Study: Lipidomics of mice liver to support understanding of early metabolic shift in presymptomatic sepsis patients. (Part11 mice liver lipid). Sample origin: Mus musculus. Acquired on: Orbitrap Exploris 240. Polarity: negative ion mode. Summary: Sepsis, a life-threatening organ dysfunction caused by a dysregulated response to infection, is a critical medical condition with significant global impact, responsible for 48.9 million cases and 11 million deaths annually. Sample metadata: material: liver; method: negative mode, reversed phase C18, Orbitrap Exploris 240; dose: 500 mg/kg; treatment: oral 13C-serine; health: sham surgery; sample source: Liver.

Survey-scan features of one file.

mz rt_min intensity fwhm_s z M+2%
322.904 14.46 8.8e4 22 - -
656.885 14.46 8.8e4 9 - -
310.931 14.47 5.3e5 92 - -
1233.256 14.47 3.5e5 5 1 -
1368.155 14.47 3.1e5 23 - -
504.864 14.47 1.7e5 70 - -
1298.220 14.47 1.4e5 12 - -
780.825 14.47 9.6e4 10 - -
308.916 14.47 9.0e4 7 - -
1475.211 14.48 2.0e5 6 1 -
1488.228 14.48 1.8e5 6 1 -
1474.203 14.48 1.2e5 6 - -
1480.196 14.48 1.2e5 6 - -
1285.194 14.54 3.8e5 12 1 77
1361.210 14.55 3.3e5 11 1 -
346.018 14.55 1.3e5 10 - -
1310.189 14.56 6.0e5 18 1 53
493.242 14.56 2.8e5 10 1 -
1371.163 14.56 1.9e5 10 - -
684.607 14.56 1.6e5 4 - -
967.195 14.56 1.3e5 4 - -
711.625 14.56 1.0e5 3 1 -
694.635 14.57 3.4e5 5 1 30
1283.194 14.57 2.2e5 14 1 -
1116.212 14.57 1.2e5 7 1 -
1238.145 14.57 1.2e5 5 - -
685.610 14.57 1.2e5 5 - -
210.950 14.58 2.3e5 11 - -
1025.162 14.58 1.7e5 8 - -
374.906 14.58 1.3e5 72 - -
1028.160 14.58 1.2e5 7 1 32
1233.257 14.59 6.4e5 5 1 -
1098.202 14.59 3.2e5 7 1 69
1301.243 14.59 2.0e5 7 - -
1342.188 14.59 1.7e5 3 1 77
668.620 14.59 1.5e5 4 1 -
1381.302 14.60 1.4e5 3 1 -
1350.235 14.60 8.9e4 6 1 103
1223.228 14.61 1.6e5 6 - -
1026.162 14.61 1.5e5 10 1 -
748.402 14.61 9.1e4 3 - -
1302.245 14.62 2.4e5 7 1 93
1224.228 14.62 2.0e5 6 1 93
706.636 14.62 1.2e5 4 1 -
1246.235 14.62 1.0e5 4 - -
697.610 14.64 3.8e5 5 1 17
748.607 14.64 1.7e5 5 1 -
693.596 14.64 1.4e5 3 1 -
1293.224 14.67 4.4e5 3 1 -
1482.342 14.67 2.7e5 5 - -
442.894 14.67 1.3e5 55 - -
786.842 14.67 9.3e4 7 - -
225.025 14.68 6.5e5 4 - -
1397.237 14.68 5.4e5 11 1 -
1483.344 14.68 4.3e5 5 1 95
240.059 14.68 4.3e5 3 - -
514.893 14.68 3.5e5 88 - -
241.056 14.68 2.7e5 4 - -
203.087 14.68 2.6e5 3 - -
1458.205 14.68 2.4e5 46 - -
298.047 14.68 2.3e5 3 - -
1173.289 14.68 2.3e5 3 - -
362.941 14.68 2.1e5 62 - -
1495.363 14.68 1.6e5 4 1 101
299.044 14.68 1.4e5 3 - -
201.071 14.68 1.3e5 3 - -
588.897 14.68 1.3e5 62 - -
203.074 14.68 1.2e5 5 - -
1217.134 14.69 5.8e5 5 - -
1220.134 14.69 5.1e5 4 1 -
1174.290 14.69 3.1e5 3 1 60
306.919 14.69 2.3e5 73 - -
387.097 14.69 1.7e5 3 - -
498.848 14.69 1.0e5 29 - -
666.842 14.69 1.0e5 25 - -
510.881 14.70 1.2e5 40 - -
743.139 14.71 3.7e5 6 1 64
1453.261 14.73 1.1e5 18 1 57
1288.283 14.74 1.5e5 3 1 64
1287.282 14.74 1.1e5 3 - -
346.018 14.75 1.2e5 9 - -
713.575 14.76 2.2e5 4 1 -
785.536 14.76 1.6e5 4 1 -
493.242 14.78 2.7e5 9 - -
210.950 14.79 2.2e5 10 - -
1302.245 14.81 2.7e5 7 1 81
1173.289 14.81 1.1e5 4 1 102
1301.245 14.82 2.0e5 8 - -
1223.227 14.82 1.7e5 6 1 -
1306.207 14.82 1.3e5 9 - -
1246.234 14.82 1.2e5 4 - -
1187.251 14.83 6.6e5 6 - -
1225.227 14.83 2.5e5 7 1 60
1253.233 14.83 1.6e5 3 - -
875.145 14.83 1.0e5 7 1 -
1405.326 14.84 4.8e5 3 1 -
1097.201 14.84 3.1e5 7 1 104
1312.209 14.84 1.9e5 11 1 46
1086.129 14.84 1.6e5 7 - -
1416.223 14.84 1.3e5 3 - -
1442.191 14.85 2.0e5 21 - -
1367.146 14.85 1.1e5 7 - -
1370.149 14.86 1.6e5 5 1 -
1439.193 14.86 1.6e5 20 1 -
452.923 14.87 2.4e5 72 - -
1253.215 14.87 1.8e5 4 - -
297.047 14.89 6.0e5 3 - -
224.027 14.89 4.5e5 4 - -
225.025 14.89 3.4e5 4 - -
240.058 14.89 1.3e5 3 - -
718.855 14.89 1.3e5 42 - -
241.057 14.89 1.3e5 4 - -
1248.308 14.89 1.1e5 4 1 50
298.047 14.89 1.1e5 4 - -
1337.268 14.90 3.8e5 15 1 -
711.625 14.91 5.4e5 4 1 23
1441.191 14.91 2.5e5 21 - -
1443.189 14.91 1.5e5 20 1 38
762.622 14.92 3.0e5 5 1 16
707.612 14.92 2.2e5 4 1 28
808.612 14.92 8.7e4 4 1 -
1175.289 14.95 9.0e4 8 1 51
461.116 14.96 8.8e4 5 - -
1097.201 14.97 1.8e5 5 - -
346.018 14.98 1.0e5 9 - -
1445.949 15.00 1.7e5 6 1 -
1495.965 15.05 1.0e5 5 1 45
708.651 15.05 9.9e4 4 - -
743.139 15.06 2.4e5 10 1 61
1480.345 15.06 1.5e5 5 1 79
313.078 15.07 5.3e5 4 1 15
297.047 15.07 3.5e5 4 - -
224.027 15.07 2.9e5 4 - -
225.025 15.07 2.7e5 4 - -
1278.301 15.07 1.1e5 12 - -
1479.346 15.07 9.6e4 6 - -
1395.933 15.13 1.6e5 5 1 42
1279.301 15.13 1.1e5 13 - -
1443.931 15.17 4.9e5 4 1 43
341.049 15.17 1.8e5 9 1 -
493.242 15.18 4.0e5 7 1 7
299.002 15.18 2.9e5 9 1 -
1280.301 15.18 8.8e4 13 - -
1399.235 15.19 4.9e5 6 1 53
1397.235 15.19 3.1e5 6 - -
346.018 15.19 1.9e5 7 - -
252.997 15.19 1.0e5 9 - -
1277.301 15.19 9.4e4 13 - -
873.610 15.19 9.2e4 3 1 -
805.623 15.19 8.8e4 54 - -
491.359 15.21 2.3e5 5 1 -
421.226 15.21 1.5e5 6 1 -
219.845 15.21 1.2e5 7 - -
212.911 15.22 1.1e5 28 - -
1485.922 15.22 1.0e5 5 1 50
723.478 15.24 2.0e5 5 2 -
239.060 15.25 5.7e5 4 - -
313.078 15.25 3.7e5 5 1 14
297.047 15.25 2.3e5 4 - -
224.027 15.25 2.2e5 4 1 -
225.025 15.25 2.0e5 4 - -
1473.980 15.27 6.8e5 5 1 43
1495.962 15.28 1.4e5 4 1 51
1423.965 15.40 6.1e5 5 1 43
1445.947 15.40 1.9e5 5 1 -
239.060 15.42 3.8e5 4 - -
313.078 15.42 2.3e5 5 1 18
297.047 15.42 1.7e5 4 - -
225.025 15.42 1.2e5 3 - -
224.027 15.43 1.5e5 4 - -
724.486 15.44 9.8e4 5 2 -
1475.995 15.47 2.5e5 5 1 46
223.028 15.57 6.2e5 4 - -
313.078 15.57 1.5e5 5 - -
297.047 15.57 9.1e4 3 - -
239.060 15.58 2.0e5 5 - -
1425.980 15.65 1.9e5 5 1 46
1451.996 15.66 6.8e5 5 1 44
1473.978 15.66 2.7e5 5 1 41
1478.010 15.69 1.0e5 5 1 48
223.028 15.73 3.9e5 4 - -
223.028 15.86 3.5e5 5 - -
436.877 15.86 1.1e5 186 - -
582.880 16.13 2.1e5 189 - -
223.028 16.13 1.9e5 5 - -
226.966 16.14 2.5e5 147 - -
256.955 16.15 2.5e5 15 - -
210.950 16.15 2.5e5 14 - -
494.245 16.18 1.0e5 15 - -
572.852 16.41 1.2e5 173 - -
352.912 16.66 9.0e4 152 - -
640.839 16.83 1.1e5 161 - -
919.708 16.85 1.1e5 9 - -
504.864 16.89 1.1e5 182 - -
718.854 17.07 1.1e5 169 1 -
377.273 18.56 1.9e5 352 - -
357.877 18.97 9.1e4 187 - -
379.156 19.43 1.0e5 209 - -
391.897 19.46 1.3e5 176 - -
432.865 19.74 1.1e5 214 - -
393.171 19.78 1.0e5 225 - -
311.169 19.79 4.0e5 296 - -
339.200 19.79 1.9e5 439 - -
297.153 19.79 1.9e5 301 1 -
277.184 19.79 1.0e5 93 - -
394.891 19.85 1.6e5 5 - -
228.903 19.97 1.2e5 185 - -
731.833 19.99 1.2e5 109 - -
364.877 20.01 1.2e5 215 - -
255.922 20.13 1.1e5 221 - -
568.840 20.14 1.7e5 149 - -
261.892 20.18 9.3e4 14 - -
384.862 20.18 9.2e4 5 - -
323.909 20.23 1.7e5 229 - -
296.890 20.29 1.9e5 223 - -
326.903 20.35 1.0e5 3 - -
265.951 20.41 2.8e5 222 - -
469.913 20.41 2.2e5 158 - -
663.846 20.44 1.4e5 114 - -
595.859 20.49 1.5e5 133 - -
462.879 20.51 9.3e4 3 - -
527.872 20.59 1.6e5 138 - -
459.884 20.69 1.3e5 186 - -
333.938 20.81 3.5e5 186 - -
673.875 20.82 1.7e5 83 - -
401.925 20.83 2.5e5 174 - -
394.891 20.85 2.2e5 3 - -
326.903 20.85 1.2e5 4 - -
384.862 20.85 9.0e4 6 - -
537.901 20.91 2.2e5 113 - -
231.932 20.92 2.7e5 192 - -
298.887 20.92 1.2e5 233 - -
502.850 20.92 9.8e4 199 - -
299.919 20.93 1.6e5 179 - -
458.867 20.94 9.0e4 21 - -
367.906 20.95 3.4e5 139 - -
500.852 20.95 1.4e5 208 - -
503.881 20.96 2.5e5 26 - -
308.916 20.96 2.0e5 188 - -
570.837 20.96 1.2e5 105 - -
639.856 20.96 1.2e5 15 - -
434.862 20.96 9.2e4 80 - -
306.919 20.97 5.8e5 254 - -
435.894 20.97 2.3e5 146 - -
636.827 20.97 1.9e5 98 1 55
240.929 20.97 1.7e5 208 - -
706.812 20.97 1.3e5 6 - -
571.868 20.97 1.2e5 16 - -
799.820 20.97 1.1e5 23 - -
578.869 20.98 5.8e5 65 - -
238.932 20.98 5.2e5 264 - -
510.881 20.98 5.0e5 110 - -
442.894 20.98 4.4e5 125 - -
374.906 20.98 4.2e5 183 - -
782.830 20.98 3.9e5 7 1 45
605.888 20.98 2.7e5 93 - -
580.866 20.98 1.9e5 24 - -
741.860 20.98 1.8e5 7 - -
704.814 20.98 1.5e5 110 - -
376.903 20.98 1.3e5 156 - -
716.841 20.98 1.2e5 18 - -
707.843 20.98 1.2e5 13 - -
840.787 20.98 1.2e5 9 - -
689.847 20.98 1.1e5 9 - -
379.931 20.98 9.1e4 7 - -
646.856 20.99 4.9e5 30 1 48
714.843 20.99 4.4e5 7 - -
918.806 20.99 2.3e5 7 - -
352.912 20.99 1.7e5 5 - -
594.842 20.99 1.6e5 49 - -
444.891 20.99 1.5e5 118 - -
772.802 20.99 1.5e5 83 - -
556.873 20.99 1.3e5 6 - -
774.801 20.99 1.3e5 3 - -
920.805 20.99 1.2e5 6 - -
867.805 20.99 9.4e4 21 - -
800.805 20.99 9.2e4 8 - -
936.781 20.99 9.1e4 7 - -
664.827 20.99 9.1e4 7 - -
850.817 21.00 2.8e5 6 - -
343.994 21.00 2.4e5 42 - -
906.840 21.00 2.4e5 4 - -
512.878 21.00 1.9e5 65 - -
643.850 21.00 1.8e5 5 - -
711.838 21.00 1.6e5 4 - -
507.876 21.00 1.6e5 8 - -
986.792 21.00 1.5e5 5 - -
575.863 21.00 1.5e5 5 - -
692.848 21.00 1.5e5 5 - -
847.811 21.00 1.2e5 7 - -
855.835 21.00 1.2e5 5 - -
215.868 21.00 1.1e5 3 - -
624.861 21.00 1.1e5 7 - -
787.847 21.00 1.0e5 7 - -
651.873 21.00 1.0e5 8 - -
1206.726 21.00 9.1e4 5 - -
760.836 21.00 8.9e4 9 - -
235.926 21.02 6.0e5 11 - -
860.847 21.02 5.9e5 5 1 -
566.903 21.02 5.9e5 6 1 17
498.915 21.02 4.7e5 6 1 -
702.877 21.02 4.6e5 6 1 16
928.835 21.02 4.4e5 5 - -
203.087 21.02 4.1e5 8 - -
249.978 21.02 3.8e5 6 - -
770.864 21.02 3.5e5 5 1 21
225.897 21.02 3.3e5 6 - -
371.901 21.02 3.2e5 5 - -
838.852 21.02 3.0e5 5 - -
996.821 21.02 2.6e5 5 - -
922.817 21.02 2.3e5 6 1 -
439.888 21.02 2.2e5 8 - -
776.816 21.02 1.8e5 9 - -
203.074 21.02 1.8e5 7 - -
1064.810 21.02 1.6e5 5 - -
868.793 21.02 1.5e5 5 - -
1054.779 21.02 1.4e5 5 - -
779.825 21.02 1.3e5 5 - -
852.817 21.02 1.3e5 5 - -
892.795 21.02 1.3e5 7 1 -
974.827 21.02 1.2e5 5 - -
915.797 21.02 1.2e5 7 - -
896.810 21.02 1.1e5 5 - -
984.785 21.02 1.1e5 7 - -
402.884 21.02 1.1e5 5 - -
976.760 21.02 1.1e5 3 - -
1028.768 21.02 1.1e5 5 - -
983.785 21.02 1.1e5 5 - -
600.854 21.02 1.0e5 3 - -
1126.779 21.02 1.0e5 3 - -
732.815 21.02 9.6e4 6 - -
408.933 21.02 8.9e4 9 - -
843.822 21.02 8.7e4 5 - -
536.884 21.03 6.2e5 6 - -
672.858 21.03 6.1e5 5 - -
740.846 21.03 5.2e5 6 - -
634.890 21.03 5.1e5 6 1 19
430.928 21.03 5.1e5 7 1 13
808.834 21.03 4.7e5 5 1 16
468.896 21.03 4.3e5 7 - -
876.821 21.03 3.5e5 6 1 28
944.808 21.03 3.1e5 5 1 -
400.909 21.03 2.4e5 7 - -
1012.796 21.03 2.3e5 5 - -
688.834 21.03 1.7e5 6 - -
598.854 21.03 1.7e5 8 - -
756.821 21.03 1.6e5 5 1 -
844.802 21.03 1.5e5 8 - -
201.071 21.03 1.5e5 9 - -
1080.783 21.03 1.5e5 5 - -
1058.791 21.03 1.4e5 6 - -
332.922 21.03 1.4e5 8 - -
620.846 21.03 1.3e5 7 - -
1132.798 21.03 1.2e5 5 - -
960.784 21.03 1.2e5 6 - -
396.891 21.03 1.2e5 5 - -
912.789 21.03 1.1e5 8 - -
1184.737 21.03 1.0e5 4 - -
682.882 21.03 1.0e5 5 - -
1096.760 21.03 1.0e5 3 - -
828.823 21.03 9.8e4 7 1 -
900.822 21.03 9.6e4 7 - -
1138.747 21.03 9.4e4 4 - -
886.779 21.03 9.2e4 6 - -
347.003 21.03 8.8e4 5 - -
604.871 21.04 6.3e5 5 - -
718.854 21.04 5.5e5 6 1 12
786.841 21.04 4.5e5 7 - -
854.829 21.04 3.8e5 6 - -
934.786 21.04 2.5e5 7 - -
990.804 21.04 2.4e5 5 - -
666.842 21.04 2.1e5 7 - -
870.802 21.04 2.0e5 4 1 42
824.808 21.04 1.9e5 6 - -
938.790 21.04 1.8e5 7 - -
560.886 21.04 1.5e5 15 - -
814.786 21.04 1.5e5 5 - -
1048.764 21.04 1.4e5 6 - -
980.779 21.04 1.3e5 7 - -
1018.751 21.04 1.2e5 6 - -
1070.761 21.04 1.2e5 7 - -
916.797 21.04 1.1e5 7 - -
1086.734 21.04 1.0e5 5 - -
650.867 21.05 6.6e5 7 - -
514.893 21.05 5.5e5 7 1 -
446.905 21.05 4.8e5 7 1 -
866.797 21.05 2.8e5 7 - -
526.868 21.05 2.8e5 5 - -
730.823 21.05 2.6e5 8 - -
798.809 21.05 2.4e5 9 - -
594.855 21.05 2.1e5 5 - -
1002.773 21.05 1.9e5 5 - -
734.829 21.05 1.6e5 7 - -
950.761 21.05 1.5e5 5 - -
802.816 21.05 1.4e5 8 1 53
792.795 21.05 1.4e5 9 - -
996.759 21.05 1.3e5 7 - -
640.842 21.05 1.3e5 9 - -
764.848 21.05 1.2e5 7 - -
832.834 21.05 1.1e5 7 - -
